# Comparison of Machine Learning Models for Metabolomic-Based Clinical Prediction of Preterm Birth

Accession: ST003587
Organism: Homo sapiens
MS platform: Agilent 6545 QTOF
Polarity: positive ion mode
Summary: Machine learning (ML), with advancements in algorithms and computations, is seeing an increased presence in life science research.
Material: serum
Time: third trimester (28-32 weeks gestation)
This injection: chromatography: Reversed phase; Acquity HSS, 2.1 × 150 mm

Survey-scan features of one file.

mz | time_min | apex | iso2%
623.392 | 9.59 | 6.5e2 | -
566.319 | 9.59 | 2.4e3 | -
373.197 | 9.59 | 1.2e3 | -
622.388 | 9.61 | 2.0e3 | -
450.297 | 9.61 | 8.9e2 | -
347.161 | 9.61 | 1.2e3 | -
619.910 | 9.62 | 7.5e2 | -
347.181 | 9.63 | 1.1e3 | -
245.153 | 9.63 | 8.3e2 | -
168.578 | 9.63 | 6.2e2 | -
481.275 | 9.64 | 1.7e3 | -
899.588 | 9.64 | 8.3e2 | -
333.166 | 9.64 | 6.6e2 | -
311.125 | 9.64 | 7.2e2 | -
285.101 | 9.64 | 5.7e2 | -
211.100 | 9.64 | 5.6e2 | -
500.273 | 9.65 | 2.0e3 | -
313.096 | 9.65 | 1.2e3 | -
548.274 | 9.65 | 8.4e2 | -
361.233 | 9.65 | 8.3e2 | -
335.218 | 9.65 | 6.7e2 | -
485.309 | 9.65 | 5.8e2 | -
600.375 | 9.65 | 3.1e3 | -
259.128 | 9.65 | 9.7e2 | -
258.623 | 9.66 | 1.6e3 | -
572.434 | 9.66 | 8.7e2 | -
282.622 | 9.66 | 6.3e2 | -
367.207 | 9.66 | 6.1e2 | -
597.897 | 9.66 | 1.1e3 | -
428.285 | 9.66 | 8.8e2 | -
437.300 | 9.66 | 8.5e2 | -
476.319 | 9.66 | 6.7e2 | -
515.313 | 9.66 | 6.0e2 | -
315.192 | 9.66 | 5.7e2 | -
524.273 | 9.67 | 1.4e3 | -
270.623 | 9.67 | 1.2e3 | -
578.362 | 9.68 | 3.2e3 | -
293.150 | 9.68 | 3.0e3 | -
578.390 | 9.68 | 2.2e3 | -
436.798 | 9.68 | 1.7e3 | -
576.385 | 9.68 | 7.2e2 | -
423.196 | 9.68 | 6.7e2 | -
271.168 | 9.68 | 6.6e2 | -
334.197 | 9.69 | 2.5e3 | -
140.067 | 9.69 | 2.0e3 | -
294.205 | 9.69 | 7.6e2 | -
411.198 | 9.69 | 7.5e2 | -
548.377 | 9.69 | 7.4e2 | -
627.297 | 9.70 | 2.7e3 | -
855.563 | 9.70 | 1.7e3 | -
575.884 | 9.70 | 1.4e3 | -
642.245 | 9.70 | 5.5e2 | -
303.646 | 9.70 | 1.5e3 | -
271.658 | 9.70 | 7.3e2 | -
281.643 | 9.70 | 7.0e2 | -
621.280 | 9.71 | 9.2e2 | -
801.986 | 9.71 | 3.9e3 | -
287.129 | 9.71 | 1.7e3 | -
798.977 | 9.71 | 1.7e3 | -
287.632 | 9.71 | 1.5e3 | -
558.292 | 9.71 | 1.2e3 | -
550.301 | 9.71 | 1.0e3 | -
619.255 | 9.71 | 8.0e2 | -
844.474 | 9.71 | 7.7e2 | -
567.876 | 9.71 | 5.5e2 | -
288.632 | 9.72 | 3.6e3 | -
289.631 | 9.72 | 1.7e3 | -
604.290 | 9.72 | 1.7e3 | -
548.298 | 9.72 | 1.6e3 | -
546.794 | 9.72 | 1.1e3 | -
651.426 | 9.72 | 7.6e2 | -
564.304 | 9.72 | 6.6e2 | -
563.813 | 9.72 | 5.7e2 | -
810.977 | 9.73 | 8.6e2 | -
560.297 | 9.73 | 7.8e2 | 63
551.311 | 9.74 | 3.2e3 | -
813.985 | 9.74 | 1.9e3 | -
607.400 | 9.74 | 1.3e3 | -
563.311 | 9.74 | 1.0e3 | -
559.294 | 9.74 | 7.9e2 | -
844.974 | 9.74 | 6.1e2 | -
825.985 | 9.74 | 8.4e2 | -
558.792 | 9.74 | 6.3e2 | 66
563.374 | 9.75 | 1.9e3 | -
256.195 | 9.75 | 6.6e2 | -
811.537 | 9.75 | 3.0e3 | -
300.632 | 9.75 | 8.8e2 | -
567.369 | 9.75 | 7.8e2 | -
634.306 | 9.75 | 6.8e2 | -
519.348 | 9.76 | 3.2e3 | -
628.297 | 9.76 | 8.2e2 | -
972.575 | 9.76 | 7.6e2 | -
514.393 | 9.76 | 6.9e2 | -
651.296 | 9.77 | 6.2e2 | -
470.367 | 9.77 | 8.6e2 | -
382.315 | 9.77 | 6.1e2 | -
406.272 | 9.77 | 5.9e2 | -
389.228 | 9.78 | 1.0e3 | -
485.962 | 9.78 | 6.8e2 | -
426.341 | 9.78 | 6.4e2 | -
219.195 | 9.79 | 2.9e3 | -
264.252 | 9.79 | 1.8e3 | -
140.068 | 9.79 | 1.8e3 | -
236.221 | 9.79 | 1.3e3 | -
379.171 | 9.79 | 9.6e2 | -
314.340 | 9.80 | 6.3e2 | -
327.212 | 9.80 | 5.5e2 | -
307.166 | 9.80 | 2.4e3 | -
414.785 | 9.80 | 1.4e3 | -
411.270 | 9.81 | 3.0e3 | -
553.871 | 9.81 | 1.8e3 | -
363.176 | 9.81 | 1.1e3 | -
471.287 | 9.81 | 9.5e2 | -
528.408 | 9.81 | 6.3e2 | -
695.937 | 9.82 | 6.3e2 | -
454.291 | 9.82 | 1.8e3 | -
554.372 | 9.82 | 9.8e2 | -
149.023 | 9.82 | 9.6e2 | -
476.273 | 9.82 | 6.4e2 | -
395.751 | 9.83 | 1.9e3 | -
347.161 | 9.83 | 1.0e3 | -
762.555 | 9.83 | 6.6e2 | -
81.520 | 9.83 | 6.3e2 | -
535.338 | 9.84 | 1.2e3 | -
695.435 | 9.84 | 7.8e2 | -
437.192 | 9.85 | 2.7e3 | -
223.103 | 9.85 | 6.3e2 | -
179.588 | 9.85 | 6.2e2 | -
531.858 | 9.85 | 2.3e3 | -
202.590 | 9.85 | 1.8e3 | -
307.188 | 9.85 | 7.1e2 | -
392.772 | 9.85 | 7.1e2 | -
523.849 | 9.85 | 5.7e2 | -
391.163 | 9.86 | 1.7e3 | -
411.197 | 9.86 | 6.4e2 | -
295.165 | 9.86 | 5.8e2 | -
263.197 | 9.86 | 6.7e2 | -
379.207 | 9.87 | 2.4e3 | -
311.197 | 9.87 | 1.3e3 | -
670.944 | 9.87 | 5.7e2 | -
673.924 | 9.88 | 9.5e2 | -
456.611 | 9.88 | 8.6e2 | -
508.336 | 9.88 | 5.5e2 | -
381.223 | 9.90 | 1.1e3 | -
456.945 | 9.90 | 6.7e2 | -
603.296 | 9.90 | 6.2e2 | -
271.187 | 9.91 | 1.9e3 | -
673.422 | 9.91 | 1.5e3 | -
515.311 | 9.91 | 5.7e2 | -
501.332 | 9.91 | 1.1e3 | -
297.146 | 9.91 | 8.9e2 | -
580.290 | 9.92 | 5.6e2 | -
510.346 | 9.92 | 1.5e3 | -
652.411 | 9.93 | 7.6e2 | -
509.845 | 9.94 | 2.5e3 | -
373.236 | 9.94 | 1.4e3 | -
333.166 | 9.94 | 6.3e2 | -
512.825 | 9.95 | 3.9e3 | -
651.409 | 9.95 | 2.3e3 | -
365.192 | 9.95 | 5.7e2 | -
317.207 | 9.95 | 6.8e2 | -
315.193 | 9.96 | 7.5e2 | -
510.848 | 9.96 | 5.7e2 | -
718.528 | 9.96 | 8.0e2 | -
107.966 | 9.96 | 5.9e2 | -
249.182 | 9.97 | 1.1e3 | -
421.745 | 9.97 | 8.0e2 | -
568.335 | 9.97 | 7.9e2 | -
484.382 | 9.97 | 5.5e2 | -
489.338 | 9.97 | 3.9e3 | -
546.353 | 9.97 | 2.0e3 | -
185.588 | 9.97 | 1.7e3 | -
206.101 | 9.97 | 9.6e2 | -
648.931 | 9.97 | 9.5e2 | -
332.221 | 9.97 | 7.9e2 | -
501.836 | 9.97 | 5.5e2 | -
194.593 | 9.98 | 8.9e2 | -
393.156 | 9.98 | 7.7e2 | -
215.106 | 9.98 | 9.3e2 | -
299.160 | 9.98 | 8.8e2 | -
209.116 | 9.98 | 6.6e2 | -
449.147 | 9.98 | 5.4e2 | -
161.096 | 9.99 | 9.9e2 | -
570.353 | 10.00 | 1.3e3 | -
142.976 | 10.00 | 1.0e3 | -
101.950 | 10.00 | 1.1e3 | -
321.166 | 10.00 | 8.4e2 | -
534.660 | 10.00 | 5.7e2 | -
629.898 | 10.01 | 2.3e3 | -
488.334 | 10.01 | 1.6e3 | -
626.918 | 10.01 | 1.3e3 | -
519.984 | 10.01 | 6.9e2 | -
272.221 | 10.02 | 7.6e2 | -
437.212 | 10.02 | 5.6e2 | -
331.187 | 10.02 | 2.6e3 | -
487.832 | 10.03 | 2.6e3 | -
539.317 | 10.03 | 2.6e3 | -
246.623 | 10.04 | 2.4e3 | -
491.312 | 10.04 | 1.3e3 | -
479.319 | 10.04 | 1.1e3 | -
305.208 | 10.04 | 6.0e2 | -
201.975 | 10.04 | 5.9e2 | -
629.396 | 10.04 | 3.4e3 | -
269.208 | 10.04 | 1.1e3 | -
157.084 | 10.04 | 7.3e2 | -
498.254 | 10.04 | 5.5e2 | -
267.136 | 10.04 | 5.4e2 | -
495.292 | 10.05 | 8.0e2 | -
505.309 | 10.06 | 8.6e2 | -
359.218 | 10.06 | 6.3e2 | -
604.905 | 10.06 | 1.5e3 | -
429.141 | 10.07 | 6.9e2 | -
329.208 | 10.07 | 2.9e3 | -
327.192 | 10.07 | 6.7e2 | -
467.260 | 10.08 | 3.2e3 | -
465.819 | 10.08 | 2.6e3 | -
343.223 | 10.08 | 1.2e3 | -
674.503 | 10.08 | 8.4e2 | -
140.068 | 10.08 | 1.7e3 | -
279.194 | 10.08 | 1.1e3 | -
605.406 | 10.08 | 8.9e2 | -
603.297 | 10.09 | 2.5e3 | -
746.469 | 10.09 | 5.6e2 | -
268.649 | 10.10 | 1.4e3 | -
534.292 | 10.10 | 1.1e3 | -
596.390 | 10.10 | 6.4e2 | -
913.604 | 10.11 | 1.6e3 | -
276.633 | 10.11 | 1.3e3 | -
597.280 | 10.11 | 9.7e2 | -
799.979 | 10.11 | 9.3e2 | -
598.267 | 10.11 | 6.0e2 | -
805.965 | 10.11 | 5.6e2 | -
297.145 | 10.11 | 3.3e3 | -
762.977 | 10.11 | 2.3e3 | -
524.298 | 10.11 | 2.3e3 | -
580.290 | 10.11 | 1.9e3 | -
526.302 | 10.11 | 1.2e3 | -
296.145 | 10.11 | 1.1e3 | -
957.630 | 10.11 | 6.4e2 | -
280.170 | 10.11 | 6.0e2 | -
277.630 | 10.11 | 5.5e2 | -
298.144 | 10.12 | 1.5e3 | -
522.795 | 10.12 | 1.1e3 | -
808.473 | 10.12 | 8.9e2 | -
771.963 | 10.12 | 5.9e2 | -
595.255 | 10.12 | 8.9e2 | -
962.591 | 10.12 | 8.5e2 | -
618.245 | 10.12 | 6.9e2 | -
805.466 | 10.12 | 6.0e2 | -
535.291 | 10.12 | 5.5e2 | -
540.317 | 10.13 | 1.5e3 | -
295.643 | 10.13 | 1.1e3 | -
790.993 | 10.13 | 9.3e2 | -
796.971 | 10.13 | 6.1e2 | -
313.670 | 10.13 | 5.9e2 | -
269.642 | 10.14 | 6.4e2 | -
445.311 | 10.14 | 1.1e3 | -
292.654 | 10.15 | 2.1e3 | -
457.305 | 10.15 | 9.4e2 | -
574.378 | 10.15 | 7.5e2 | -
586.373 | 10.16 | 9.8e2 | -
548.359 | 10.16 | 7.3e2 | -
98.984 | 10.17 | 3.3e3 | -
582.892 | 10.18 | 1.9e3 | -
490.634 | 10.18 | 7.6e2 | -
724.457 | 10.18 | 7.6e2 | -
293.156 | 10.18 | 6.3e2 | -
312.228 | 10.18 | 2.7e3 | -
869.578 | 10.19 | 1.9e3 | 13
140.067 | 10.19 | 2.1e3 | -
636.435 | 10.20 | 1.6e3 | -
447.286 | 10.20 | 9.9e2 | -
435.293 | 10.20 | 9.1e2 | -
605.328 | 10.20 | 5.5e2 | -
490.969 | 10.21 | 6.3e2 | -
443.806 | 10.22 | 2.2e3 | -
349.161 | 10.23 | 1.2e3 | -
702.443 | 10.23 | 1.0e3 | -
476.293 | 10.23 | 8.9e2 | -
630.476 | 10.23 | 7.6e2 | -
699.965 | 10.23 | 5.5e2 | -
560.879 | 10.23 | 2.2e3 | -
544.336 | 10.24 | 2.3e3 | -
280.654 | 10.24 | 1.7e3 | -
303.230 | 10.24 | 8.4e2 | -
321.241 | 10.24 | 2.7e3 | -
663.457 | 10.24 | 6.5e2 | -
319.223 | 10.25 | 1.8e3 | -
561.381 | 10.25 | 1.4e3 | -
475.958 | 10.25 | 1.0e3 | -
680.430 | 10.25 | 1.6e3 | -
702.945 | 10.25 | 7.1e2 | -
552.364 | 10.27 | 9.7e2 | -
681.433 | 10.28 | 5.5e2 | -
310.273 | 10.28 | 5.4e2 | -
140.951 | 10.29 | 6.5e2 | -
101.950 | 10.30 | 9.9e2 | -
421.792 | 10.30 | 1.5e3 | -
530.353 | 10.30 | 8.9e2 | -
243.134 | 10.30 | 6.1e2 | -
539.869 | 10.30 | 6.0e2 | -
204.138 | 10.31 | 1.4e3 | -
84.959 | 10.31 | 1.0e3 | -
214.216 | 10.31 | 8.0e2 | -
511.286 | 10.31 | 5.9e2 | -
372.273 | 10.32 | 1.9e3 | -
709.468 | 10.32 | 6.0e2 | -
203.598 | 10.32 | 5.9e2 | -
825.552 | 10.32 | 2.8e3 | -
680.931 | 10.32 | 1.2e3 | -
677.952 | 10.32 | 8.2e2 | -
539.332 | 10.32 | 7.7e2 | -
293.207 | 10.32 | 7.0e2 | -
125.986 | 10.33 | 1.7e3 | -
422.294 | 10.33 | 8.3e2 | -
530.858 | 10.33 | 6.4e2 | -
538.866 | 10.33 | 2.9e3 | -
424.772 | 10.33 | 2.7e3 | -
413.280 | 10.33 | 6.6e2 | -
70.991 | 10.34 | 1.2e3 | -
665.442 | 10.34 | 1.1e3 | -
656.440 | 10.34 | 8.1e2 | -
461.283 | 10.34 | 1.0e3 | -
259.631 | 10.35 | 8.9e2 | -
659.420 | 10.35 | 7.5e2 | -
480.306 | 10.35 | 3.6e3 | -
502.288 | 10.35 | 1.0e3 | -
539.667 | 10.35 | 5.7e2 | -
616.460 | 10.35 | 5.6e2 | -
591.406 | 10.36 | 3.9e3 | -
621.416 | 10.36 | 1.7e3 | -
460.277 | 10.36 | 7.7e2 | -
586.450 | 10.36 | 5.7e2 | -
178.088 | 10.37 | 9.4e2 | -
658.417 | 10.37 | 2.4e3 | -
524.991 | 10.37 | 7.7e2 | -
331.187 | 10.38 | 3.2e3 | -
438.296 | 10.38 | 2.6e3 | -
194.593 | 10.38 | 2.4e3 | -
333.166 | 10.38 | 8.4e2 | -
399.174 | 10.38 | 7.2e2 | -
572.434 | 10.38 | 7.5e2 | -
577.391 | 10.39 | 3.0e3 | -
655.939 | 10.39 | 1.1e3 | -
524.656 | 10.39 | 7.4e2 | -
249.184 | 10.39 | 1.4e3 | -
354.262 | 10.39 | 1.2e3 | -
402.257 | 10.40 | 3.2e3 | -
446.608 | 10.40 | 6.1e2 | -
285.152 | 10.41 | 2.8e3 | -
528.408 | 10.41 | 1.1e3 | -
575.315 | 10.41 | 7.9e2 | -
294.139 | 10.41 | 6.0e2 | -
513.340 | 10.41 | 1.4e3 | -
782.529 | 10.41 | 1.3e3 | -
569.299 | 10.41 | 1.1e3 | -
516.853 | 10.42 | 2.9e3 | -
636.906 | 10.42 | 2.1e3 | -
520.334 | 10.42 | 1.4e3 | -
285.203 | 10.42 | 9.3e2 | -
365.134 | 10.42 | 8.0e2 | -
776.570 | 10.42 | 6.3e2 | -
484.382 | 10.43 | 1.5e3 | -
263.197 | 10.43 | 7.9e2 | -
513.243 | 10.43 | 6.5e2 | -
288.640 | 10.43 | 6.1e2 | -
634.427 | 10.44 | 9.1e2 | -
247.226 | 10.44 | 7.9e2 | -
606.305 | 10.44 | 7.3e2 | -
550.314 | 10.44 | 5.5e2 | -
781.526 | 10.44 | 4.1e3 | -
289.640 | 10.44 | 2.2e3 | -
140.068 | 10.44 | 1.6e3 | -
508.337 | 10.44 | 1.1e3 | -
290.639 | 10.44 | 1.1e3 | -
317.207 | 10.44 | 6.3e2 | -
612.323 | 10.45 | 7.2e2 | -
508.846 | 10.45 | 6.6e2 | -
288.137 | 10.45 | 6.0e2 | -
281.155 | 10.45 | 2.5e3 | -
440.357 | 10.45 | 1.2e3 | -
341.207 | 10.45 | 1.0e3 | -
292.283 | 10.45 | 1.0e3 | -
308.278 | 10.45 | 7.8e2 | -
366.224 | 10.45 | 6.8e2 | -
629.312 | 10.45 | 6.6e2 | -
291.252 | 10.45 | 6.2e2 | -
336.309 | 10.46 | 2.2e3 | -
104.106 | 10.46 | 1.9e3 | -
533.148 | 10.46 | 1.4e3 | -
260.656 | 10.46 | 9.9e2 | -
451.228 | 10.46 | 9.7e2 | -
290.142 | 10.46 | 7.4e2 | -
510.315 | 10.46 | 6.8e2 | -
354.299 | 10.46 | 1.1e3 | -
636.404 | 10.47 | 3.5e3 | -
480.343 | 10.47 | 3.0e3 | -
633.926 | 10.47 | 1.3e3 | -
396.330 | 10.47 | 7.3e2 | -
380.335 | 10.48 | 9.0e2 | -
